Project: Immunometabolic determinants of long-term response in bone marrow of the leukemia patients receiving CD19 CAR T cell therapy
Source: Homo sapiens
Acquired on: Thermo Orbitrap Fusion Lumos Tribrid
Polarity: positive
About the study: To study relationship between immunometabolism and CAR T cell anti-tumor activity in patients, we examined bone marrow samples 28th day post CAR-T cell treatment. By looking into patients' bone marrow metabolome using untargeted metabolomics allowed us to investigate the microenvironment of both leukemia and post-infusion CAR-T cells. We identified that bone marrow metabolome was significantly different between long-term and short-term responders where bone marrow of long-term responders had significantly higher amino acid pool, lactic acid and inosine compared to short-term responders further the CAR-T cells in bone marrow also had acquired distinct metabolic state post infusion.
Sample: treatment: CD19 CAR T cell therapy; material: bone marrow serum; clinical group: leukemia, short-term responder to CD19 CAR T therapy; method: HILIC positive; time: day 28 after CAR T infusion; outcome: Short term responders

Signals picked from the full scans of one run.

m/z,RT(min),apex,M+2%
192.0605,7.26,1.6e5,-
140.0017,7.27,1.4e6,-
148.0967,7.27,1.3e6,-
281.0539,7.27,9.8e5,-
154.9771,7.27,7.5e5,-
162.9067,7.27,3.9e5,-
74.0236,7.27,1.8e5,-
114.0315,7.27,1.8e5,-
359.1240,7.27,1.6e5,-
242.0772,7.28,8.6e5,-
244.0726,7.28,3.1e5,-
186.1124,7.28,2.8e5,-
234.0271,7.28,2.3e5,-
77.0726,7.28,2.2e5,-
295.0956,7.28,2.0e5,-
279.0387,7.28,1.8e5,-
321.1169,7.28,1.6e5,-
125.1302,7.29,1.7e6,-
385.1313,7.29,4.4e5,-
329.1671,7.29,3.5e5,-
178.2900,7.29,3.2e5,-
307.1852,7.29,2.9e5,-
152.1410,7.29,1.9e5,-
239.0800,7.29,1.8e5,-
165.0545,7.30,7.3e5,-
136.0756,7.30,6.0e5,-
187.1440,7.30,4.3e5,-
91.0541,7.30,2.1e5,-
79.1247,7.31,1.2e6,-
70.0651,7.31,1.1e6,-
146.0812,7.31,8.3e5,-
115.0614,7.31,6.7e5,-
186.0741,7.31,4.0e5,-
130.0861,7.31,3.8e5,-
140.0681,7.31,2.8e5,-
83.0682,7.31,2.3e5,-
81.1279,7.31,1.9e5,-
349.1422,7.32,1.0e6,-
313.2347,7.32,3.6e5,-
141.9988,7.33,1.3e6,-
